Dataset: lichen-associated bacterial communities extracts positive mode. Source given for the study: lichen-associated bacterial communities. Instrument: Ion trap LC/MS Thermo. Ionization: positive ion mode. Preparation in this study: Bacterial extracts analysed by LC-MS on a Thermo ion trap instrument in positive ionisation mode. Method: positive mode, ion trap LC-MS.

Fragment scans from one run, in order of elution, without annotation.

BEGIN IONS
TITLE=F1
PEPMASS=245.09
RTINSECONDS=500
152.73 15
179.21 3
181.06 100
227.02 46
END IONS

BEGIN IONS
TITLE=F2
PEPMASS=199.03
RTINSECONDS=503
124.90 10
152.97 14
175.68 4
180.37 3
181.01 100
END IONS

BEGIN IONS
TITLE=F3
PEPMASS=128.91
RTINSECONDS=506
71.12 5
81.68 13
86.00 28
100.80 41
101.40 7
110.23 8
110.92 100
111.79 7
119.89 7
END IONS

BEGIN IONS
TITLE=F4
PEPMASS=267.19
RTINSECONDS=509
96.03 4
98.83 3
112.84 6
169.72 4
171.05 8
202.88 100
205.88 9
206.79 6
215.85 5
216.71 11
217.70 9
219.30 30
220.46 67
226.61 4
230.82 7
242.93 17
243.64 59
248.84 55
252.67 4
253.49 6
260.61 4
265.10 4
END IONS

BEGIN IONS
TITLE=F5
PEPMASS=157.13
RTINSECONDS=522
70.07 3
72.00 66
83.07 12
84.02 15
84.93 4
98.54 3
99.94 28
100.75 29
106.86 17
110.80 13
111.86 100
123.94 10
124.82 28
126.87 4
128.14 7
128.93 55
131.10 3
133.72 3
138.10 12
139.79 26
END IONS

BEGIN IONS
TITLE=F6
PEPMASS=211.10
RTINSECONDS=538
69.93 100
81.09 6
85.92 56
108.84 8
110.89 4
113.93 13
126.77 13
128.63 9
137.90 9
140.67 5
146.78 5
149.93 11
155.02 13
156.90 16
164.72 10
167.16 6
174.92 8
178.89 4
180.78 7
182.98 39
193.02 87
193.95 8
END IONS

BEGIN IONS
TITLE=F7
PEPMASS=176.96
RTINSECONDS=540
134.89 14
148.14 5
149.27 9
158.96 100
176.88 42
END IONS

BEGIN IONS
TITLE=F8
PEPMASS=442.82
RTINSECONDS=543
229.09 22
302.61 32
329.82 10
352.61 28
354.11 20
368.69 50
392.94 43
394.86 60
406.04 7
407.04 82
410.33 28
414.92 36
422.91 24
424.05 55
425.32 59
433.60 9
441.15 37
442.64 100
END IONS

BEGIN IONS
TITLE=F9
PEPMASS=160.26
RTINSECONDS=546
106.34 5
117.66 7
119.00 13
129.97 16
132.08 100
133.31 11
142.59 7
143.89 5
END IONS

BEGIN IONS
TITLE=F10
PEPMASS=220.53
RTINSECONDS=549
107.09 22
115.04 6
135.08 4
136.08 11
147.05 5
175.96 7
192.93 100
202.59 3
203.27 7
204.01 7
END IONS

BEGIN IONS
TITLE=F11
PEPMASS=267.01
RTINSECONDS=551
194.76 5
201.95 3
202.88 100
208.73 5
213.25 5
215.86 4
217.23 8
218.20 3
220.27 31
232.11 4
242.42 11
243.60 48
247.69 6
248.79 24
252.71 4
253.37 3
264.37 4
266.82 11
END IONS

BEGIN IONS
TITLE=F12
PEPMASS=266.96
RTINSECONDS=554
119.68 4
175.64 3
187.23 3
202.87 100
209.62 14
211.52 4
214.87 5
216.65 6
218.12 12
219.34 11
220.33 26
223.96 6
224.63 6
243.52 38
248.61 12
249.35 5
266.79 17
END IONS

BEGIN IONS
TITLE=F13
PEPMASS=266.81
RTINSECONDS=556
132.89 3
202.87 100
210.12 6
212.04 4
216.28 5
219.16 20
220.06 15
220.70 12
242.23 5
243.52 48
248.60 15
253.47 6
END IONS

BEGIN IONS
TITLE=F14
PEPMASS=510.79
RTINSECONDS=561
259.86 11
266.91 100
268.16 5
300.15 63
322.17 7
332.00 4
335.04 27
338.79 30
341.18 9
357.35 11
368.32 20
409.12 24
414.23 12
447.24 7
450.38 6
453.37 10
454.14 4
474.02 51
480.64 12
490.33 12
492.32 37
493.18 43
END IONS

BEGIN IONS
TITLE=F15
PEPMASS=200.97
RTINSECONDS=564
110.90 13
128.00 6
128.82 100
146.83 13
182.87 22
END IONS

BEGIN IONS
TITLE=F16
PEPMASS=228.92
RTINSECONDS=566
82.92 5
100.67 6
110.67 5
126.98 5
128.77 54
140.88 13
146.79 74
192.98 16
209.22 5
210.23 18
210.93 100
228.66 4
END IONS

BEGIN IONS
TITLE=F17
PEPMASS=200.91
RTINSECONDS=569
100.92 3
110.94 16
127.57 5
128.20 13
128.82 100
146.70 16
182.82 32
END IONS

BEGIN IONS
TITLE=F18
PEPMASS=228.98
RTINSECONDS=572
82.83 9
100.98 9
110.88 11
126.98 3
128.08 9
128.89 50
140.89 20
144.97 3
146.79 100
170.86 3
193.06 21
210.31 15
210.94 96
END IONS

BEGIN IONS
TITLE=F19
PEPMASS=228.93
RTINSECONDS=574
100.86 6
110.94 4
128.18 7
128.82 31
140.81 10
146.77 75
178.44 3
192.95 15
209.21 4
210.07 6
210.88 100
228.90 4
END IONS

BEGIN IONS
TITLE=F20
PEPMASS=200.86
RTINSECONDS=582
110.82 20
127.94 3
128.80 100
146.61 19
152.97 5
172.91 11
181.81 3
182.83 39
END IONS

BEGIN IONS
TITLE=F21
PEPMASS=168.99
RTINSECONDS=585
69.96 100
85.64 7
95.99 4
97.96 11
112.75 4
124.96 21
132.01 4
140.95 83
152.24 20
END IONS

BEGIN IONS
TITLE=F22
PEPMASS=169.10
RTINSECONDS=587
69.96 100
98.12 11
113.10 7
123.83 6
124.97 5
126.12 6
140.17 4
140.99 57
152.07 9
END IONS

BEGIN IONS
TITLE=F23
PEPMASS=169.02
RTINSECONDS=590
69.95 100
96.00 12
97.95 8
112.23 8
124.08 9
125.14 6
140.88 69
152.08 10
END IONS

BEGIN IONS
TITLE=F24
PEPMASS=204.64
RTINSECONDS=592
93.85 24
97.11 30
115.86 6
118.90 15
119.89 10
121.08 38
134.10 6
141.83 6
148.08 57
149.16 7
155.82 9
157.98 30
159.25 16
161.91 15
163.05 18
171.95 58
176.74 76
185.70 15
186.74 68
189.22 13
204.93 100
END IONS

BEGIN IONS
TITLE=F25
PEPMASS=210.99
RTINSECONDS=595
69.85 17
70.94 6
85.97 39
108.91 4
109.89 13
126.18 4
126.95 11
128.73 14
138.07 7
147.16 4
149.37 5
149.99 19
155.11 17
164.28 6
166.26 4
174.90 16
181.18 8
182.99 65
191.92 7
193.00 100
194.11 8
196.87 6
END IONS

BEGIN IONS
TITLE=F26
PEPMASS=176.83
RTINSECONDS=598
120.95 5
134.93 12
149.04 5
158.21 3
158.91 100
176.91 51
END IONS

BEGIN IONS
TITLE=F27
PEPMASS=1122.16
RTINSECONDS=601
532.15 10
541.85 6
553.50 5
566.21 5
645.80 6
654.04 6
665.83 7
676.42 10
758.00 20
765.72 15
767.18 11
769.72 6
778.11 11
778.86 10
878.04 46
879.20 9
890.22 26
970.16 12
989.99 100
991.12 6
1053.91 7
END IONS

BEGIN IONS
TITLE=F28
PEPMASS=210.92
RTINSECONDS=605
69.87 39
70.82 9
85.40 6
86.08 20
108.90 6
113.65 6
124.77 6
126.87 27
128.79 13
138.09 5
146.34 5
150.99 10
156.99 5
165.01 12
166.51 13
168.91 7
174.84 8
179.06 5
183.03 76
192.08 6
192.92 100
193.70 12
END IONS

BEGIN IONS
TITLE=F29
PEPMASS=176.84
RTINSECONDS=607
106.98 3
134.91 11
158.92 100
176.84 70
END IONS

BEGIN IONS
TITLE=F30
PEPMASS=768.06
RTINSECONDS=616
359.91 15
589.75 38
610.35 13
622.12 30
650.69 25
662.88 20
682.52 73
684.71 30
702.16 51
708.32 42
711.04 100
727.01 16
736.69 41
743.57 21
754.72 23
767.80 8
END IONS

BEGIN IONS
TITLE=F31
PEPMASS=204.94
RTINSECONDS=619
93.73 9
120.84 22
129.76 13
131.18 12
139.89 6
157.00 9
159.02 16
160.97 21
162.05 35
163.00 21
176.63 71
179.85 13
184.16 22
186.10 16
187.09 36
188.94 18
190.60 18
192.73 41
205.13 100
END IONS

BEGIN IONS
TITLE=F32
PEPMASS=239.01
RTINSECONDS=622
69.20 13
93.81 11
98.84 16
142.95 13
148.97 19
157.34 11
169.13 34
177.35 15
178.70 31
179.94 17
181.23 71
197.30 14
203.42 18
207.08 61
210.05 100
210.97 41
211.97 32
214.50 22
217.48 14
221.03 20
229.41 24
232.93 26
END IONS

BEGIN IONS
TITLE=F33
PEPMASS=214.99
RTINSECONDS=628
140.83 11
156.97 8
157.82 100
158.80 6
169.01 6
187.23 4
197.00 14
END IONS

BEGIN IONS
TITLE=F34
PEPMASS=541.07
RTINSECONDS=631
197.61 100
229.05 26
345.69 7
394.45 7
402.67 11
424.24 12
426.19 36
428.32 19
457.85 16
472.39 28
484.04 5
485.74 30
494.97 18
498.90 17
504.92 6
513.27 40
522.63 54
534.11 11
538.47 24
541.15 20
END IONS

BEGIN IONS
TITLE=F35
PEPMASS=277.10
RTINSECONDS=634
86.05 15
91.03 4
125.20 4
135.98 100
146.83 6
149.08 5
171.00 4
186.08 4
202.96 5
220.65 3
231.02 74
233.23 4
235.31 3
238.35 3
248.99 55
259.11 20
END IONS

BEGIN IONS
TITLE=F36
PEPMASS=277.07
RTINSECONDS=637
86.05 7
119.00 5
136.03 100
147.08 3
153.11 4
203.09 10
230.96 65
231.83 3
248.96 57
259.00 23
END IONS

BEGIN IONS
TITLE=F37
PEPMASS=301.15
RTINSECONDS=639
155.03 15
191.07 50
208.94 100
241.96 3
243.98 5
245.05 6
264.81 4
282.88 14
END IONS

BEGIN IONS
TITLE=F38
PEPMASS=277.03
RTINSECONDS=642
86.03 13
119.10 5
125.15 14
136.05 100
203.01 10
220.32 4
231.00 67
248.93 71
258.93 25
267.01 4
END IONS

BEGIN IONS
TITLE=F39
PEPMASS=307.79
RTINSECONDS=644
140.79 11
176.78 21
206.88 9
221.01 17
248.00 8
250.39 47
253.71 5
260.60 26
261.71 73
263.78 11
265.75 7
266.94 21
270.90 35
273.02 32
283.75 20
284.79 23
289.13 42
294.14 8
297.89 100
300.82 24
306.17 28
307.76 60
END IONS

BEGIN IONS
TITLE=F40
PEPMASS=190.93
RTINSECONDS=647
70.99 90
96.75 53
100.81 15
105.03 19
107.16 12
108.87 21
129.77 20
130.77 94
132.96 12
145.88 12
148.84 89
149.92 29
158.89 94
160.70 73
165.16 15
166.20 31
166.95 100
167.69 28
171.90 17
173.08 41
176.86 22
183.96 15
END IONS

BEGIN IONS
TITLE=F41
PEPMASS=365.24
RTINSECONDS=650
170.73 16
184.65 19
203.17 60
243.23 24
260.89 15
287.37 45
288.61 20
291.77 7
305.04 8
308.26 10
319.71 14
320.76 46
322.64 6
325.59 7
326.73 36
338.11 43
338.86 100
339.49 14
341.37 33
346.93 25
357.06 23
364.87 17
END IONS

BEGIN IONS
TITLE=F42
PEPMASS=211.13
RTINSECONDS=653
68.97 8
69.96 29
85.96 23
109.00 5
111.05 5
126.41 14
127.19 9
128.69 7
137.99 6
140.79 10
147.01 11
150.96 6
155.10 9
156.30 6
157.24 7
165.33 6
166.22 8
169.24 5
174.90 14
182.97 72
192.98 100
193.96 16
END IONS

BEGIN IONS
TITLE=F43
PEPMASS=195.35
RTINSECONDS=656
57.95 22
81.94 5
83.06 4
86.14 4
95.11 10
109.64 15
112.63 9
125.12 3
133.13 11
135.02 49
136.10 10
137.94 100
149.06 8
150.13 4
153.68 7
159.07 17
167.44 6
177.07 4
179.10 10
180.18 13
181.09 6
194.98 7
END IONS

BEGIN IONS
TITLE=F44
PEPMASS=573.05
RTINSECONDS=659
252.42 9
296.11 6
337.99 4
371.96 5
387.98 29
466.87 25
478.90 19
487.50 31
496.89 24
500.49 7
503.87 7
509.04 6
514.93 8
516.99 36
520.21 6
528.77 24
532.26 16
533.44 100
546.05 7
550.22 4
554.98 20
563.03 8
END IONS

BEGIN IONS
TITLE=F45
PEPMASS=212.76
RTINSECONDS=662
71.94 47
94.97 20
110.76 11
113.90 14
128.06 12
147.81 20
153.95 8
155.94 13
157.29 29
162.93 17
164.24 10
166.72 23
170.98 8
176.37 48
176.99 99
184.12 100
185.10 49
187.65 13
193.12 21
194.11 25
195.00 52
213.09 29
END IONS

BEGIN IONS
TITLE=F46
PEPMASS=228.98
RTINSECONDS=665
82.85 3
100.81 3
110.87 5
128.00 5
128.80 44
140.94 12
146.81 39
193.01 21
210.22 12
210.95 100
END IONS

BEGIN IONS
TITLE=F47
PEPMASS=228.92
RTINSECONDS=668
82.71 6
100.97 4
110.72 6
127.57 4
128.81 65
140.84 15
146.10 6
146.81 58
193.03 20
210.12 10
210.93 100
228.71 4
END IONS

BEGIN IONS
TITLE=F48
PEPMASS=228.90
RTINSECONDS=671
70.73 4
82.92 5
100.60 6
110.75 6
128.24 7
128.86 78
140.92 21
146.73 83
171.39 3
192.94 18
196.90 5
210.14 15
210.91 100
END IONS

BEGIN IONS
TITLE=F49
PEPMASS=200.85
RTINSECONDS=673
110.81 15
128.01 6
128.78 100
146.82 15
182.91 33
END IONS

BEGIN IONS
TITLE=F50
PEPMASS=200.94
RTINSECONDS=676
100.94 6
110.84 16
128.80 100
146.74 24
182.88 38
200.97 3
END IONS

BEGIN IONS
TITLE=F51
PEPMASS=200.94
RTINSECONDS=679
110.76 15
126.94 3
127.95 12
128.83 100
146.91 17
172.94 3
182.89 29
END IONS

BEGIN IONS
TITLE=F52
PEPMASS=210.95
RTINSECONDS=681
70.05 23
70.91 6
86.04 36
98.26 10
99.00 6
106.85 6
113.40 9
126.96 13
128.42 6
137.99 12
140.92 52
145.05 7
149.07 12
154.91 14
166.08 8
168.70 98
174.95 8
182.96 93
188.13 7
192.33 7
193.07 100
194.00 23
END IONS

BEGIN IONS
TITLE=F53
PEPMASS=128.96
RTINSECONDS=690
82.79 3
84.08 9
100.21 4
100.94 18
110.83 100
119.02 7
119.70 15
END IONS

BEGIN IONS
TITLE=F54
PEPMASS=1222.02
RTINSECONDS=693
442.88 7
593.22 9
654.88 6
666.12 11
765.98 14
778.19 5
866.01 4
877.95 19
889.87 7
977.14 10
977.84 15
979.09 11
989.98 14
998.17 3
1090.07 100
1091.08 3
1103.56 6
1203.12 4
END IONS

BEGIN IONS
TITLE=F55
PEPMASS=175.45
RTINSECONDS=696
70.08 91
104.05 32
104.85 53
112.66 12
119.16 42
128.80 59
129.66 100
132.12 55
133.12 56
134.71 22
142.75 21
146.93 58
148.22 59
151.70 63
156.61 25
157.58 86
158.36 6
160.30 45
164.75 4
172.08 10
END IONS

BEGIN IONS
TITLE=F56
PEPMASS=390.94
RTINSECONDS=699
148.94 41
167.05 5
218.41 26
260.67 7
278.82 100
284.90 43
286.90 4
288.56 10
306.26 21
310.78 27
322.07 48
330.40 4
340.20 58
345.38 4
348.33 27
361.88 54
373.10 33
377.35 10
END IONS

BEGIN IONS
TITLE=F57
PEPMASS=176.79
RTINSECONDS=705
108.25 5
108.93 3
130.08 7
131.06 8
134.99 11
149.03 6
158.20 14
158.97 100
176.96 44
END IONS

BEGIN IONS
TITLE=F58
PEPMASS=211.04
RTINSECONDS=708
69.94 9
70.82 3
85.92 5
126.93 4
147.19 4
155.17 3
183.01 17
193.05 43
193.97 100
END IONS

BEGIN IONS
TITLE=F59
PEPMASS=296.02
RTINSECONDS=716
120.14 22
120.97 4
164.15 100
267.01 16
295.90 3
END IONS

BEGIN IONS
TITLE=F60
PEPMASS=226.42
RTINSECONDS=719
96.00 10
99.06 6
99.80 5
132.92 6
136.18 4
158.81 16
169.88 7
171.79 6
180.85 5
182.19 14
184.75 4
190.94 6
196.11 8
197.92 14
202.23 4
206.88 4
208.23 13
209.11 100
210.02 5
212.09 10
223.83 9
226.28 12
END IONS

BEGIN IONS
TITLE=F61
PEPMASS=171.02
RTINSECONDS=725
54.98 5
71.98 100
88.89 14
92.02 5
93.02 3
114.73 10
125.20 5
125.92 84
128.41 3
134.46 8
141.90 4
142.96 91
146.61 4
151.74 4
170.85 5
END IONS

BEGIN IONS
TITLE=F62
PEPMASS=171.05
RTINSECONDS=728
71.97 84
88.79 7
92.02 7
97.85 5
114.90 5
125.91 77
128.85 4
142.90 100
153.04 3
END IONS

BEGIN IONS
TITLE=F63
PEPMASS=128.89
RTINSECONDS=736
70.00 12
72.21 7
84.01 29
100.62 15
109.84 9
110.96 100
END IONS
